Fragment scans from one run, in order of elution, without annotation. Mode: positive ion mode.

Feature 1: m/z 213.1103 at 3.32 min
213.1104 100
88.0756 13
167.0533 13
195.0493 9
153.0914 6

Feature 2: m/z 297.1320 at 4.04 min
133.0648 100
297.1304 54
232.9281 37
158.9274 8
250.9373 8
176.9382 5
84.9598 5
222.9434 5
256.0606 4

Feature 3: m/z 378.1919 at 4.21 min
378.1917 100
129.0180 27
304.1510 18
185.0811 12
171.8381 5

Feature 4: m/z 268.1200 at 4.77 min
186.1122 100
172.0967 92
101.0597 65
87.0441 43

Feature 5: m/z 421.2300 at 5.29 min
146.9814 100
321.1429 87
221.0546 18
203.0440 14
341.2635 11
90.9761 11
80.9477 9
241.0534 8
201.7734 8
144.8565 7
81.9435 7

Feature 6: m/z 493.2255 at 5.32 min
493.2262 100
156.9638 48
461.2037 30
124.9374 16
265.0855 7
212.9900 6
155.1177 5
325.2115 4
251.0697 3
98.0960 2
229.2022 2
119.0489 2
464.2519 2
419.1935 2
120.0564 2
112.1115 2
450.2355 1

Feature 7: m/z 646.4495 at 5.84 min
234.1488 100
225.1120 50
207.1375 43
586.4031 41
474.2808 41
262.1449 38
239.1635 36
280.1543 34
163.1123 23
285.1281 22
85.0666 19

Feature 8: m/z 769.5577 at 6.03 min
334.1645 100
352.1761 100
288.1588 35
306.1701 27
408.2379 26
242.1540 25
316.1542 21
270.1482 12
260.1645 10
243.1367 8
417.4506 6
633.7146 6
617.0204 6
584.7653 6
175.9553 5
112.8709 5

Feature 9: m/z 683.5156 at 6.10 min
308.1490 100
347.2188 22
262.1428 18
244.1334 16
290.1378 16
280.1538 9
216.1385 8
519.3692 7
218.1545 6
234.1488 5
218.8024 4

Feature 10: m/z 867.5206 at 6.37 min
799.5341 100
519.2955 17
521.3074 17
799.3897 4

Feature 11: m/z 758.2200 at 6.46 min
299.0610 100
359.0290 44
91.0575 36
167.0551 33
239.0947 25
184.0735 24
225.0435 21
355.0721 16
415.0366 13
344.9768 12
149.0448 12
281.0489 10
429.0876 10
503.1081 7
285.0087 4
221.0843 4
283.0298 4
447.3441 3

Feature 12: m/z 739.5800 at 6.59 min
308.1488 100
280.1535 22
262.1446 19
290.1383 17
326.1594 15
244.1331 15
216.1386 9
664.7396 6
737.0422 5
132.9264 4
161.0597 4
234.1511 4
174.1281 4
91.9301 4
191.1483 4

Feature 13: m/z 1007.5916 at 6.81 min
939.5997 100
659.3574 13
683.3588 10
661.7977 8
737.0010 8
463.4466 6
140.1125 6
77.0793 6

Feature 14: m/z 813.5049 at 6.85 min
813.5100 100
557.2704 31
533.2687 17
104.9924 10
279.0458 10
325.2136 7
160.9829 6
340.2953 3
602.5236 3
339.2904 3
795.5012 3
301.2117 3
338.2808 3
116.9923 3
202.9923 2
184.9322 2
337.2743 2
360.3033 2
159.0030 2
129.0706 1
81.0701 1

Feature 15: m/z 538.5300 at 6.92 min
283.2820 100
282.2753 80
281.2949 29
300.3089 25
299.3049 19
282.3014 11

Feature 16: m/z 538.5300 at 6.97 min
283.2820 100
282.2756 75
281.2951 28
300.3080 22
299.3051 19
285.2997 4

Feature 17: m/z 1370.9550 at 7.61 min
495.2657 100
663.4538 85
551.3276 49
607.3915 49
439.2031 41
383.1405 18
708.5085 9
496.2672 5
664.4585 3

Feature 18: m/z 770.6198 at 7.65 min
262.2526 100
226.9518 38
158.9641 19
572.5381 17
90.9766 14
362.9257 11
590.5513 10
430.9140 6
250.2526 5
280.2629 4
245.2263 4

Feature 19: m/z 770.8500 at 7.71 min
226.9516 100
158.9642 48
90.9766 36
362.9265 21
430.9138 11
294.9382 4

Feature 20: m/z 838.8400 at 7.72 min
226.9515 100
158.9641 42
90.9766 29
362.9263 26
430.9136 20
294.9382 5

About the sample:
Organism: Zea mays
Mass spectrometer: Q-Exactive
Preparation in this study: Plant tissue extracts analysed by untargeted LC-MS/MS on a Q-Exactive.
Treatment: uninoculated control
Time: time point T3
Material: sprout
Project: Corn Time Laps II
